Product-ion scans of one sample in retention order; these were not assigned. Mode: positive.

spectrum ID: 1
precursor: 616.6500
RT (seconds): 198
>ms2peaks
497.932=11.0%
498.909=5.6%
500.157=10.1%
500.890=5.6%
548.478=10.2%
555.988=5.9%
558.163=10.7%
559.300=8.5%
572.208=6.3%
573.255=8.5%
580.257=100.0%
581.286=11.8%
597.866=10.4%
598.787=8.8%
END

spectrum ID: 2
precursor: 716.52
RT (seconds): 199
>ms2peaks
459.263=31.3%
527.540=26.6%
597.872=32.3%
598.592=32.7%
599.515=46.4%
600.596=86.4%
656.334=45.3%
657.274=100.0%
658.304=71.7%
678.254=29.4%
679.442=40.7%
680.339=38.1%
697.376=51.1%
698.371=43.3%
END

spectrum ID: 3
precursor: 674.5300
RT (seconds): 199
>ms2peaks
556.114=29.6%
556.826=23.2%
558.340=100.0%
614.264=45.4%
615.410=76.5%
616.365=52.4%
617.358=25.2%
629.478=24.7%
635.546=26.9%
637.624=84.4%
638.504=26.0%
655.496=62.7%
656.424=58.7%
657.459=33.0%
END

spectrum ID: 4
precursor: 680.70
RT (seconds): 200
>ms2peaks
560.285=100.0%
561.772=49.1%
562.524=77.1%
563.851=28.6%
564.728=69.6%
620.145=46.5%
621.779=68.4%
622.432=36.3%
643.468=27.2%
644.132=26.7%
645.048=17.2%
661.518=28.1%
662.266=35.0%
663.263=19.5%
END

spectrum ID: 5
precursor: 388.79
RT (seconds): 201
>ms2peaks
217.089=100.0%
271.084=32.2%
272.846=13.7%
289.237=31.2%
293.108=31.7%
294.091=11.6%
329.011=10.7%
331.009=20.5%
332.111=27.2%
352.224=22.7%
353.115=11.8%
359.221=61.8%
370.200=47.9%
371.315=62.6%
END

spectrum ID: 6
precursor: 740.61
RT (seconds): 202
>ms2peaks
437.271=100.0%
438.381=10.7%
459.265=6.9%
461.296=15.5%
477.209=12.0%
483.252=25.8%
621.934=4.7%
623.960=7.8%
679.216=8.5%
681.359=10.9%
682.355=8.2%
695.297=4.7%
703.442=7.0%
722.255=6.0%
END

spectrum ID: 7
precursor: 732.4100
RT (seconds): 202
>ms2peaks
552.335=32.9%
612.178=23.8%
614.118=22.4%
615.030=68.0%
616.473=58.4%
671.240=26.7%
672.237=23.0%
673.066=50.3%
674.252=100.0%
687.427=31.5%
694.727=33.1%
695.365=56.2%
696.142=30.1%
713.333=33.1%
END

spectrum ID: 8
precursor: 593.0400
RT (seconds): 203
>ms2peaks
309.061=100.0%
325.075=50.1%
327.095=53.1%
476.113=49.3%
477.115=58.8%
535.023=62.8%
536.251=38.9%
537.406=43.5%
548.238=51.5%
554.318=52.1%
556.245=62.1%
557.223=47.7%
574.310=74.5%
575.249=52.9%
END

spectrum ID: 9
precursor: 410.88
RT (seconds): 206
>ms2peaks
292.696=19.5%
295.050=100.0%
350.251=7.4%
351.063=9.0%
352.876=42.9%
367.054=12.1%
370.726=17.4%
374.171=7.2%
375.177=15.8%
380.705=5.9%
382.971=6.6%
392.276=11.9%
393.337=20.2%
396.309=11.7%
END

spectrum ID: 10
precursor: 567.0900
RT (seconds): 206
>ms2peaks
293.151=59.0%
294.171=60.8%
437.107=75.6%
449.309=31.7%
461.429=23.7%
479.306=100.0%
508.352=69.3%
509.241=54.5%
522.193=38.4%
523.246=40.9%
531.199=44.2%
535.336=31.9%
548.288=71.1%
549.300=37.6%
END

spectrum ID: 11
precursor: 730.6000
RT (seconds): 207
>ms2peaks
611.136=24.2%
611.923=51.0%
612.940=74.7%
613.802=34.6%
614.751=60.7%
662.580=26.2%
670.182=25.1%
671.313=59.2%
672.211=100.0%
685.391=26.5%
693.347=41.3%
694.401=35.1%
711.429=26.2%
712.368=22.8%
END

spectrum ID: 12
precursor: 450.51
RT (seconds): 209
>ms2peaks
252.964=43.8%
270.894=16.6%
378.195=9.4%
382.020=13.4%
383.305=10.7%
392.318=58.2%
393.327=17.8%
414.144=14.4%
419.385=95.7%
422.301=19.4%
432.237=63.9%
433.355=8.9%
435.114=100.0%
436.148=29.6%
END

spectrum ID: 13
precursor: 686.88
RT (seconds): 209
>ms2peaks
523.515=29.0%
560.255=47.2%
568.404=64.5%
569.890=41.4%
570.931=37.6%
626.180=50.1%
627.684=22.0%
628.309=100.0%
629.194=22.7%
636.363=22.1%
650.316=32.8%
654.486=39.0%
667.565=24.6%
668.480=59.3%
END

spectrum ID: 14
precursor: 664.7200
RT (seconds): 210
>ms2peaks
430.921=8.1%
432.838=7.5%
543.627=8.4%
544.610=6.5%
546.535=48.8%
548.561=100.0%
604.451=11.4%
605.275=5.4%
606.387=35.6%
607.532=5.3%
620.407=4.6%
626.323=5.1%
628.354=8.0%
646.392=6.7%
END

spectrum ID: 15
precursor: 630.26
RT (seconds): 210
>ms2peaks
510.341=66.9%
511.306=93.3%
512.417=37.3%
513.273=17.0%
561.275=41.0%
571.446=49.4%
572.440=38.2%
580.486=29.8%
591.187=20.2%
593.351=51.2%
598.410=100.0%
599.487=20.0%
611.363=50.8%
612.455=20.4%
END

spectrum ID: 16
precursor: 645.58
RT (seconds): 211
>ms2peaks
449.348=42.2%
526.731=39.5%
527.626=17.1%
529.005=92.8%
587.014=88.1%
596.394=100.0%
600.996=20.1%
606.868=36.7%
607.862=19.6%
608.683=56.5%
609.530=22.5%
614.403=77.5%
615.537=17.4%
627.315=16.3%
END

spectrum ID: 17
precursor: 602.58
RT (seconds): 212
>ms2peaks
333.296=38.9%
484.524=30.2%
486.055=22.2%
486.751=35.6%
542.486=17.4%
544.367=77.7%
545.224=65.5%
546.308=100.0%
557.495=12.4%
558.304=19.3%
559.343=16.9%
564.257=13.6%
566.250=33.1%
584.347=28.5%
END

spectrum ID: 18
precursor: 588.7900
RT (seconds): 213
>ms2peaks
309.173=72.2%
325.075=30.1%
461.203=36.5%
470.841=22.2%
475.244=38.1%
501.200=100.0%
530.312=32.4%
531.259=39.7%
533.346=25.6%
544.606=25.2%
545.312=43.7%
551.867=26.2%
552.853=46.6%
559.274=29.2%
END

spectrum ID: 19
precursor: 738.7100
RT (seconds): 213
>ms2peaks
456.435=49.9%
457.448=66.4%
474.412=75.4%
475.568=100.0%
480.399=22.8%
481.437=47.1%
498.489=21.0%
499.523=38.0%
620.498=11.7%
677.210=11.3%
678.244=14.7%
679.223=30.3%
680.286=22.1%
701.275=9.3%
END

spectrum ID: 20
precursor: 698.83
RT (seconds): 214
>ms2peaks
503.486=17.2%
521.446=85.1%
582.860=8.4%
640.211=8.8%
641.164=4.6%
648.478=71.7%
649.432=3.8%
653.800=4.1%
661.336=3.6%
662.466=7.4%
666.457=100.0%
667.380=5.8%
679.469=7.9%
680.353=4.0%
END

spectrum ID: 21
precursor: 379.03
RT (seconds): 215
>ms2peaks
258.935=15.1%
260.826=36.2%
310.172=24.5%
319.150=33.1%
320.209=26.2%
320.959=24.9%
336.252=13.9%
341.145=50.1%
342.228=63.3%
343.152=100.0%
350.420=14.6%
360.229=59.0%
361.219=40.2%
363.235=14.3%
END

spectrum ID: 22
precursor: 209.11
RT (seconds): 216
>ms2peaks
125.043=16.6%
153.008=13.9%
163.175=9.0%
164.131=8.0%
165.056=15.9%
166.072=9.6%
167.111=11.1%
173.144=8.8%
181.066=27.1%
191.112=100.0%
192.132=17.8%
193.104=13.7%
194.112=8.0%
200.105=11.1%
END

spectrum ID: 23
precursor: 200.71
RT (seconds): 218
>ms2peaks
80.915=37.0%
82.880=78.9%
104.002=20.5%
104.997=35.5%
132.038=12.7%
144.052=33.0%
145.039=76.4%
155.057=19.7%
164.166=23.6%
172.052=100.0%
172.944=22.8%
182.080=38.9%
183.111=43.1%
185.020=29.6%
END

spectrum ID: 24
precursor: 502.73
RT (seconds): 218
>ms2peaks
386.090=29.0%
386.856=16.4%
442.768=20.0%
443.418=33.0%
444.182=42.6%
445.173=49.4%
459.231=22.2%
464.366=36.6%
466.404=38.0%
474.346=17.9%
484.255=89.4%
485.275=22.1%
487.292=100.0%
488.308=25.8%
END

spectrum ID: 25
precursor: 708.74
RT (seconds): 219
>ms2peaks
561.556=87.9%
562.663=29.6%
587.473=100.0%
591.001=37.4%
592.270=43.0%
593.085=39.0%
648.140=40.3%
649.244=55.9%
650.592=69.5%
664.689=49.0%
671.283=52.6%
672.415=37.8%
689.562=75.3%
690.458=57.0%
END

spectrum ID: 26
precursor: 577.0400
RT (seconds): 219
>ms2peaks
296.218=13.0%
309.126=17.6%
431.334=100.0%
460.803=18.6%
518.099=17.0%
519.124=21.4%
520.388=22.3%
521.526=28.1%
532.325=21.4%
533.340=15.0%
541.221=15.7%
544.243=15.7%
558.324=48.7%
559.313=24.7%
END

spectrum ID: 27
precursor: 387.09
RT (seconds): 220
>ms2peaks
258.826=32.3%
270.945=28.6%
288.209=34.2%
293.256=82.3%
328.309=33.7%
329.163=47.5%
342.310=28.9%
343.212=28.6%
350.244=50.5%
351.141=43.0%
358.282=29.0%
368.227=100.0%
369.387=46.2%
372.405=24.5%
END

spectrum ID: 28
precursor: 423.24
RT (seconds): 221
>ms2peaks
297.259=16.4%
305.147=29.8%
306.701=48.1%
319.197=11.8%
322.200=40.6%
341.369=12.6%
363.134=31.1%
364.999=100.0%
376.801=11.9%
387.286=23.8%
391.157=18.8%
394.357=22.9%
404.128=22.5%
405.237=52.1%
END

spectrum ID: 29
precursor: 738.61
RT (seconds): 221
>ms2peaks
437.375=31.3%
456.387=59.5%
457.487=88.2%
474.466=100.0%
481.444=82.4%
498.483=27.7%
499.575=52.4%
622.601=37.8%
677.215=47.8%
678.164=47.9%
679.192=81.3%
680.257=48.6%
701.323=28.0%
719.290=40.1%
END

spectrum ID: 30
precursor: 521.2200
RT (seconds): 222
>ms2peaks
184.129=38.7%
404.937=19.0%
433.329=29.0%
447.469=22.5%
452.281=16.6%
462.379=21.1%
463.240=40.2%
464.158=47.2%
465.181=18.9%
476.199=21.7%
484.401=31.8%
485.080=24.3%
502.361=100.0%
503.379=29.0%
END

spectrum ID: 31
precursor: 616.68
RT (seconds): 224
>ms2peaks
293.235=7.8%
498.185=20.6%
500.118=18.4%
500.909=6.4%
557.589=11.7%
558.427=29.9%
572.379=12.9%
573.406=8.4%
578.508=6.5%
579.423=10.4%
580.318=100.0%
581.446=14.6%
598.197=20.4%
599.409=8.8%
END

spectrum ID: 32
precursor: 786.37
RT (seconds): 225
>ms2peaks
434.814=3.6%
548.764=3.4%
550.604=10.3%
552.578=9.3%
554.598=4.0%
610.576=4.0%
666.577=25.3%
668.567=100.0%
670.491=65.1%
725.840=4.0%
726.557=16.8%
727.512=5.3%
728.476=31.3%
748.893=4.0%
END

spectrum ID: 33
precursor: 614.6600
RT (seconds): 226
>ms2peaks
433.483=36.9%
449.428=16.7%
450.489=21.2%
451.429=37.9%
496.158=22.9%
497.952=23.1%
498.678=32.1%
554.080=17.3%
556.034=28.4%
564.336=62.5%
578.060=29.7%
579.278=24.0%
582.542=100.0%
596.359=33.7%
END

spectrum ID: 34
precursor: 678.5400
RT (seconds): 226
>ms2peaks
557.597=9.1%
559.754=7.7%
560.362=84.2%
561.372=100.0%
562.454=26.4%
617.703=5.8%
618.484=4.8%
619.353=9.0%
620.124=10.6%
620.770=5.8%
633.226=3.6%
641.487=10.1%
642.320=3.6%
659.470=10.8%
END

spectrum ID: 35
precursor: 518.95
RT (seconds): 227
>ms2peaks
401.035=27.6%
401.994=23.9%
402.904=26.5%
459.326=15.6%
460.261=39.5%
461.355=39.5%
462.263=100.0%
463.244=37.2%
474.185=33.0%
480.250=27.7%
482.422=77.1%
486.160=16.4%
500.377=58.5%
501.403=32.3%
END

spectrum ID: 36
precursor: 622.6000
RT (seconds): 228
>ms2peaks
437.352=28.2%
494.394=27.7%
504.099=34.7%
505.066=25.9%
506.058=59.4%
506.770=32.7%
562.228=100.0%
564.294=76.7%
565.247=51.4%
578.017=54.3%
584.166=23.5%
586.367=60.2%
603.358=59.0%
604.293=93.4%
END

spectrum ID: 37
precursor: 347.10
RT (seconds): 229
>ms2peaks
253.177=25.0%
289.109=42.0%
290.018=100.0%
291.025=24.8%
301.105=9.9%
307.665=12.1%
309.115=47.9%
310.138=9.1%
311.111=11.1%
315.008=17.2%
317.045=8.4%
327.168=17.0%
328.215=8.2%
329.093=18.5%
END

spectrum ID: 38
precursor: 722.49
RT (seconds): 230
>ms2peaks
340.418=19.2%
380.298=12.7%
601.388=14.3%
603.298=13.8%
604.514=53.5%
605.549=22.1%
606.579=100.0%
661.214=13.2%
662.483=30.7%
663.413=38.5%
664.374=30.3%
685.413=19.2%
703.536=15.9%
704.660=15.6%
END

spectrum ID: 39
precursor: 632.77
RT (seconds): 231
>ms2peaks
512.280=23.9%
514.122=29.3%
514.879=23.2%
515.961=62.4%
516.964=57.2%
565.264=23.9%
572.142=40.5%
573.609=30.6%
574.660=100.0%
587.864=38.7%
588.944=31.2%
594.200=36.1%
596.394=89.6%
613.738=37.9%
END

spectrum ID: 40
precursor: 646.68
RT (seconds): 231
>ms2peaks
449.331=56.6%
450.384=8.7%
459.266=8.1%
528.634=10.0%
529.862=12.9%
530.905=17.5%
587.344=12.6%
588.358=41.5%
589.602=8.7%
596.433=91.0%
597.430=12.8%
610.570=20.1%
614.317=100.0%
615.455=19.0%
END

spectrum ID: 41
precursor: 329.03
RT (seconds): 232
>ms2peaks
199.161=2.7%
199.981=2.9%
237.090=27.3%
255.021=14.0%
258.089=4.0%
269.094=12.0%
270.853=4.4%
272.019=100.0%
273.025=42.9%
283.070=5.2%
289.835=17.5%
290.869=11.5%
293.116=10.7%
311.151=14.9%
END

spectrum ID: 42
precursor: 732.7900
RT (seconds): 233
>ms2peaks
461.234=28.2%
552.362=72.9%
614.028=37.9%
614.787=22.1%
615.855=49.4%
616.822=72.4%
672.298=71.7%
673.458=50.4%
674.393=100.0%
675.307=22.6%
687.557=21.8%
695.646=24.2%
713.355=24.0%
714.425=48.7%
END

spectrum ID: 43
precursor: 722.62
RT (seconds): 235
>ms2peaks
533.544=25.2%
560.259=20.8%
601.622=22.9%
602.619=21.8%
604.438=73.3%
605.672=28.8%
606.674=100.0%
662.474=21.5%
663.413=35.8%
664.297=43.8%
685.004=19.0%
685.605=41.9%
703.502=52.5%
704.503=38.2%
END

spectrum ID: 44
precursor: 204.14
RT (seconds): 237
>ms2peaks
131.155=3.3%
144.067=20.1%
148.080=28.0%
149.004=2.8%
157.971=8.0%
159.045=5.0%
160.094=24.7%
161.073=3.5%
162.037=12.0%
163.103=3.1%
175.954=100.0%
177.023=6.1%
186.106=16.2%
187.163=8.1%
END

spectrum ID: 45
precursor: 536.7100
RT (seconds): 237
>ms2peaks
287.120=11.7%
290.105=11.0%
418.439=15.1%
420.971=13.5%
467.214=16.1%
468.192=78.0%
477.190=11.0%
478.371=49.1%
479.170=100.0%
480.260=40.9%
498.347=11.0%
500.210=15.2%
518.279=49.0%
519.321=12.1%
END

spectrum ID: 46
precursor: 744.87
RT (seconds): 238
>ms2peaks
461.281=40.3%
463.453=100.0%
626.194=79.1%
626.885=71.8%
627.656=36.1%
628.415=79.5%
629.212=45.4%
685.444=52.9%
686.485=78.5%
687.412=26.5%
700.534=32.6%
706.358=35.6%
707.523=28.5%
725.901=64.3%
END

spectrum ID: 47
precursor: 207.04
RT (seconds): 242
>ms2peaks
146.964=11.5%
148.007=3.4%
151.175=6.6%
161.010=17.1%
163.095=9.2%
165.202=5.3%
177.105=6.1%
179.005=18.7%
185.946=18.9%
189.130=100.0%
190.077=7.9%
191.002=49.7%
192.086=6.4%
192.983=17.3%
END

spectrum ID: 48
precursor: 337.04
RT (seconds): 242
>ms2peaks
195.038=10.6%
263.114=9.4%
269.143=13.5%
277.103=23.0%
279.026=26.7%
281.004=10.3%
291.195=15.5%
293.124=10.4%
299.134=24.6%
301.129=79.5%
305.059=100.0%
316.903=14.1%
318.377=49.8%
319.329=88.7%
END

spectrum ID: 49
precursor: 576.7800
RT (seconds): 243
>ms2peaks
296.175=12.4%
309.127=16.4%
431.369=100.0%
459.038=12.0%
460.099=12.8%
460.919=12.9%
518.248=18.4%
519.164=12.5%
520.430=16.5%
521.518=30.1%
532.297=10.6%
540.251=21.7%
558.227=46.9%
559.272=18.5%
END

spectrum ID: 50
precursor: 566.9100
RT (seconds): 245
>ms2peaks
293.138=72.9%
294.208=100.0%
437.326=76.1%
448.697=23.3%
449.396=52.8%
450.945=29.4%
479.375=27.4%
508.372=43.7%
509.271=69.7%
517.351=26.9%
522.216=62.3%
523.339=44.7%
535.430=28.1%
548.324=35.9%
END

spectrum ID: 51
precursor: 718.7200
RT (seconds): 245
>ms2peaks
437.257=37.9%
461.277=100.0%
462.332=18.9%
544.396=7.5%
599.512=6.7%
600.577=15.9%
602.580=39.0%
615.703=6.3%
659.419=13.1%
660.409=33.7%
681.540=7.5%
682.278=5.8%
699.352=13.3%
700.322=14.1%
END

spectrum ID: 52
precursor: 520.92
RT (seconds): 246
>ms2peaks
405.007=29.1%
407.377=22.7%
433.418=30.0%
461.128=26.8%
462.261=55.2%
463.260=100.0%
464.253=89.0%
476.290=27.9%
478.225=45.9%
484.282=51.4%
502.325=77.4%
503.266=33.6%
505.656=23.3%
506.360=28.1%
END

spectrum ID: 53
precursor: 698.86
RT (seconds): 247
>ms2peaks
503.397=12.7%
521.394=100.0%
522.384=28.1%
580.451=8.1%
582.604=11.9%
599.512=6.4%
640.380=8.2%
648.451=72.9%
649.473=27.3%
662.211=17.5%
666.529=90.8%
667.517=36.9%
679.582=16.5%
680.640=8.7%
END

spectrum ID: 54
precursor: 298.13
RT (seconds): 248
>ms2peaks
100.070=3.0%
146.137=7.0%
261.791=25.2%
269.026=16.0%
269.801=100.0%
270.860=6.0%
275.233=4.9%
278.033=2.4%
280.171=3.4%
283.798=5.9%
288.936=33.8%
289.757=4.4%
END

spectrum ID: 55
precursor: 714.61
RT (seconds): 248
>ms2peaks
561.506=28.4%
596.048=40.1%
596.831=42.1%
597.766=56.2%
598.630=94.1%
653.523=53.7%
654.586=49.7%
655.572=67.7%
656.422=100.0%
670.420=25.1%
677.325=72.7%
678.141=64.6%
695.443=67.9%
696.263=53.0%
END

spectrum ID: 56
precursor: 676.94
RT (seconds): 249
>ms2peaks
558.463=6.6%
560.348=100.0%
561.468=10.6%
617.831=2.4%
618.498=10.9%
640.258=6.0%
END

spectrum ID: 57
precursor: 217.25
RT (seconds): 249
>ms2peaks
71.949=5.3%
144.033=8.3%
148.993=7.2%
157.002=8.0%
161.031=22.6%
171.174=7.5%
175.133=18.2%
187.217=6.4%
189.186=25.4%
190.246=18.7%
199.161=26.3%
204.002=100.0%
210.001=26.0%
213.006=54.4%
END

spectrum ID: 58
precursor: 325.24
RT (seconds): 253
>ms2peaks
206.916=100.0%
208.891=92.9%
252.127=14.6%
256.889=74.6%
265.100=9.4%
267.132=16.3%
281.295=17.4%
287.123=17.9%
288.023=9.2%
289.080=36.2%
293.153=13.2%
306.210=26.5%
307.150=53.4%
308.137=16.1%
END

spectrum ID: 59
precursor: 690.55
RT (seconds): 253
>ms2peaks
570.719=26.1%
571.473=47.2%
572.591=37.6%
574.046=48.2%
629.236=53.0%
631.352=100.0%
632.180=37.4%
645.827=23.0%
651.389=31.4%
653.503=71.2%
654.524=57.3%
661.277=35.2%
671.406=32.7%
672.443=53.4%
END

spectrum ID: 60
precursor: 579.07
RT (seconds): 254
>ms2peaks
293.197=66.6%
309.195=20.9%
331.160=18.2%
433.428=15.0%
493.411=24.3%
520.443=10.6%
521.268=17.3%
522.296=94.9%
534.474=15.3%
535.326=100.0%
542.624=11.8%
549.447=15.3%
560.506=10.9%
564.274=48.1%
END

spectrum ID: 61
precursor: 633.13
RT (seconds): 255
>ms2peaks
444.278=11.6%
449.398=6.6%
480.480=100.0%
502.369=70.8%
514.441=6.9%
515.256=12.9%
516.283=12.8%
517.110=19.2%
574.343=8.7%
575.282=14.2%
594.685=6.4%
596.589=47.4%
602.592=15.3%
614.573=9.1%
END

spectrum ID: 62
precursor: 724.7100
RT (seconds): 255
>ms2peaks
490.860=11.3%
595.594=9.8%
604.612=10.9%
605.886=17.1%
606.641=77.0%
608.509=100.0%
664.538=13.3%
665.444=17.2%
666.396=28.9%
679.248=17.4%
687.959=16.8%
705.437=24.3%
706.353=33.7%
707.409=8.7%
END

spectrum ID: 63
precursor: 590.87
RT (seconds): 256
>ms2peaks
309.273=69.9%
310.236=51.0%
327.203=64.2%
476.504=36.0%
503.372=56.8%
532.421=49.6%
533.270=43.1%
534.385=46.4%
546.321=80.5%
547.385=37.4%
554.211=64.9%
560.418=100.0%
572.401=46.0%
573.488=36.8%
END

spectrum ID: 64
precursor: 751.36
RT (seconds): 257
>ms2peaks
632.856=100.0%
634.251=80.5%
635.082=71.3%
690.932=32.8%
691.649=25.4%
692.502=84.1%
693.414=34.6%
707.605=25.1%
712.204=25.2%
713.161=22.0%
714.203=33.3%
714.913=52.5%
732.596=44.1%
749.823=51.0%
END

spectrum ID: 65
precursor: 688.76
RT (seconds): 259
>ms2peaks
560.434=57.2%
561.341=36.9%
570.365=43.2%
571.061=34.7%
572.116=34.9%
572.972=57.4%
620.916=27.0%
628.242=74.3%
629.417=69.1%
630.398=100.0%
631.222=39.6%
651.385=51.9%
669.617=47.3%
670.574=36.5%
END

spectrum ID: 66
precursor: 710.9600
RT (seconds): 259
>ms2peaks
590.424=9.9%
591.683=15.9%
592.594=13.0%
593.337=12.0%
594.088=23.2%
594.798=25.2%
650.438=100.0%
651.571=24.3%
652.510=49.5%
653.433=12.7%
667.525=11.4%
673.779=11.8%
674.426=18.8%
692.472=14.2%
END

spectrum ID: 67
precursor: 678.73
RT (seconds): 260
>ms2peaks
558.352=2.7%
560.372=100.0%
561.436=12.3%
562.427=20.2%
609.389=2.5%
618.438=5.2%
619.406=4.0%
620.202=18.7%
621.386=4.0%
640.326=2.7%
641.682=2.6%
642.402=5.8%
659.486=4.3%
660.388=5.2%
END

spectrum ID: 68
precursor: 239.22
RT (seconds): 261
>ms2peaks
80.916=42.5%
142.893=29.5%
178.929=21.2%
183.175=29.9%
193.173=99.4%
195.117=36.2%
196.834=27.0%
200.848=24.9%
203.139=32.9%
210.125=40.6%
211.116=100.0%
212.074=24.0%
221.017=98.3%
224.084=60.0%
END

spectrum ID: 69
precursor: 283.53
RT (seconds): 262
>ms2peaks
136.047=4.3%
137.048=4.1%
219.254=4.3%
225.163=5.8%
237.221=5.4%
239.132=7.3%
245.123=7.6%
248.184=3.9%
251.025=6.8%
255.304=100.0%
261.777=85.4%
265.083=11.8%
267.152=15.5%
271.120=4.5%
END

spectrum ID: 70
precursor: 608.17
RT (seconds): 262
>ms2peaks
321.370=17.5%
395.397=15.8%
462.438=100.0%
491.121=16.6%
547.351=12.5%
548.660=18.3%
549.411=30.3%
550.251=27.3%
551.341=19.3%
563.657=13.8%
569.328=13.1%
571.320=14.9%
589.472=38.2%
590.467=20.8%
END

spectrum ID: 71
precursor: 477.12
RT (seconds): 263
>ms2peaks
199.041=24.4%
361.031=15.9%
417.086=18.5%
418.482=18.8%
419.307=33.4%
432.433=23.8%
433.288=33.2%
434.219=17.7%
440.311=34.9%
448.512=18.1%
458.422=85.1%
459.435=44.1%
462.262=100.0%
463.289=82.3%
END

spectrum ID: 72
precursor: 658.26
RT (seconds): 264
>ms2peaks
375.416=49.8%
541.031=23.6%
542.200=19.5%
542.990=18.0%
597.530=42.2%
599.353=35.2%
600.300=40.6%
613.597=38.5%
619.427=60.1%
620.511=28.4%
621.518=100.0%
622.554=21.9%
639.390=35.6%
640.496=17.8%
END

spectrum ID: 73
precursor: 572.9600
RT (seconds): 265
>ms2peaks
295.143=100.0%
309.224=24.3%
455.017=27.6%
457.095=36.3%
459.375=31.5%
497.369=80.2%
514.415=20.6%
515.216=65.1%
517.531=60.3%
527.403=31.3%
528.382=28.0%
541.328=91.6%
554.498=60.1%
555.482=32.8%
END

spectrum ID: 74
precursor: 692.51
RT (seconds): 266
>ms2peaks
459.442=24.1%
481.374=32.6%
574.194=19.6%
575.133=22.3%
576.161=31.8%
631.433=31.6%
632.928=22.1%
633.597=100.0%
634.545=37.7%
647.448=15.6%
654.898=16.4%
655.554=50.1%
673.392=36.9%
674.264=23.7%
END

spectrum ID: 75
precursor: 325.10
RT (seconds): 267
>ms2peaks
206.876=100.0%
208.890=99.7%
251.146=13.4%
252.103=29.7%
256.979=66.9%
267.039=20.7%
279.166=10.2%
281.305=11.0%
287.108=22.8%
288.081=18.9%
289.145=25.1%
293.103=11.7%
306.157=81.8%
307.124=65.6%
END

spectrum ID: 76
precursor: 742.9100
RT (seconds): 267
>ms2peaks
437.312=33.4%
438.286=13.7%
439.377=10.1%
461.463=100.0%
462.532=12.9%
485.466=9.4%
624.513=20.0%
626.377=30.6%
683.166=14.4%
684.386=18.1%
685.283=12.6%
706.407=23.5%
723.587=20.0%
724.631=11.1%
END

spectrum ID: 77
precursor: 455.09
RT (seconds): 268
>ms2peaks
339.102=27.6%
382.450=17.7%
386.158=8.2%
394.381=10.9%
397.285=34.2%
410.334=8.9%
411.410=9.2%
418.418=15.2%
422.255=15.4%
423.404=13.6%
426.302=12.5%
436.388=100.0%
437.391=49.2%
439.275=9.7%
END

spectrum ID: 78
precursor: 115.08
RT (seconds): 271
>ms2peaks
57.012=4.4%
68.918=10.8%
70.029=10.2%
72.926=6.9%
82.974=14.3%
84.904=2.5%
85.965=2.5%
96.907=100.0%
97.985=7.0%
END

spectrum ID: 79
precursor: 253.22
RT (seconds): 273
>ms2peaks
82.867=3.3%
207.209=2.3%
225.235=48.3%
233.216=11.8%
235.077=100.0%
237.987=27.7%
239.110=3.2%
END

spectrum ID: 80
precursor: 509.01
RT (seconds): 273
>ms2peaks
390.815=23.2%
391.948=19.1%
393.201=25.6%
449.133=6.0%
450.174=16.6%
451.234=31.2%
452.214=15.7%
462.275=6.6%
464.305=19.4%
472.346=19.4%
479.369=11.9%
490.306=100.0%
491.330=36.3%
493.255=21.4%
END

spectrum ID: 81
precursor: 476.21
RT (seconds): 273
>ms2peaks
357.163=23.0%
367.255=26.3%
407.382=22.0%
417.363=20.6%
418.329=20.9%
419.501=16.0%
431.209=20.8%
432.319=16.9%
437.328=17.1%
439.288=31.3%
457.392=100.0%
458.440=34.8%
461.278=16.3%
462.371=40.5%
END

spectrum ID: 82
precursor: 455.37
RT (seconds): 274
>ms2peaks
253.197=16.6%
327.348=17.4%
329.268=20.1%
339.248=55.5%
387.141=35.8%
395.254=18.2%
397.111=77.2%
398.230=20.7%
411.339=21.9%
419.051=93.9%
423.355=16.0%
436.702=63.4%
437.340=100.0%
438.260=29.1%
END

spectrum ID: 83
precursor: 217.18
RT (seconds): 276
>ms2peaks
72.044=18.2%
90.988=14.7%
99.933=15.3%
144.064=30.3%
149.072=27.1%
159.002=12.9%
171.014=24.3%
172.897=37.6%
174.898=19.5%
185.004=47.0%
189.031=100.0%
199.145=74.6%
202.224=15.1%
213.265=25.1%
END

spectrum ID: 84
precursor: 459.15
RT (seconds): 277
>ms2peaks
327.322=35.1%
341.055=67.3%
343.210=48.4%
376.411=17.3%
399.081=53.1%
400.492=29.6%
401.178=42.4%
415.153=20.4%
422.235=22.5%
423.117=25.7%
429.887=100.0%
430.926=38.2%
440.338=43.8%
441.254=37.6%
END

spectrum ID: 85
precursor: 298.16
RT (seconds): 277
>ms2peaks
100.008=12.5%
145.982=30.7%
252.109=38.1%
252.960=13.0%
254.090=14.7%
256.126=19.4%
256.829=8.7%
261.828=100.0%
268.149=8.6%
270.704=18.7%
275.040=27.9%
278.224=9.2%
280.001=23.3%
283.806=34.7%
END

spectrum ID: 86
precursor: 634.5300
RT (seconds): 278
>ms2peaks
444.398=8.9%
449.410=6.7%
471.315=11.2%
480.384=88.7%
481.403=27.8%
502.397=100.0%
503.401=22.0%
516.054=5.7%
575.462=21.0%
576.391=11.5%
584.440=10.6%
597.412=5.3%
602.433=22.6%
603.535=4.9%
END

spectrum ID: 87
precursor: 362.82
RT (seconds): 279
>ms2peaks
231.094=30.9%
247.080=30.7%
262.292=12.8%
263.160=11.0%
292.268=16.1%
304.323=16.2%
305.130=32.4%
317.276=100.0%
318.394=26.1%
319.074=41.3%
334.268=15.5%
335.245=13.4%
344.165=41.3%
345.195=22.6%
END

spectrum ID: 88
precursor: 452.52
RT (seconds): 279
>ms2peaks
253.185=41.4%
254.121=28.5%
335.032=19.8%
381.258=21.8%
388.155=18.5%
394.196=73.2%
395.231=22.1%
409.336=24.6%
415.926=21.5%
424.299=33.6%
434.314=100.0%
435.231=74.5%
437.133=86.2%
438.158=25.7%
END

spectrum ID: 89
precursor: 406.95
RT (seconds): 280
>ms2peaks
288.099=25.8%
289.093=42.0%
290.833=77.1%
293.159=29.7%
294.236=44.8%
347.065=44.6%
349.191=100.0%
360.353=31.3%
363.216=24.8%
370.196=44.4%
371.166=71.2%
377.783=27.4%
388.096=51.0%
389.164=80.6%
END

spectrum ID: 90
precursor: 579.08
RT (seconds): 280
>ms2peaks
293.075=50.0%
309.186=15.7%
330.976=10.6%
433.279=28.7%
463.048=9.1%
493.337=15.8%
520.456=9.1%
521.415=22.9%
522.223=66.5%
535.149=100.0%
543.155=14.8%
549.313=8.7%
561.277=9.9%
564.250=32.8%
END

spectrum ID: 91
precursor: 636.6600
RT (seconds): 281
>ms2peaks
482.334=43.4%
504.473=58.1%
517.986=26.9%
519.971=33.3%
568.213=27.3%
576.168=30.5%
577.262=27.4%
578.182=100.0%
592.206=36.2%
599.778=26.0%
600.466=38.0%
617.703=43.9%
618.431=96.3%
619.382=29.6%
END

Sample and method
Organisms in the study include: Pseudoalteromonas sp OT59, Penicillium citrinum
MS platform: LTQ FT
Preparation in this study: Crude extracts of monocultures and co-culture interface, LTQ FT mass spectrometer, MS/MS data-dependent acquisition; n-butanol extraction for interface sample.
Title: Interaction between Pseudoalteromonas sp OT59 and Penicillium citrinum
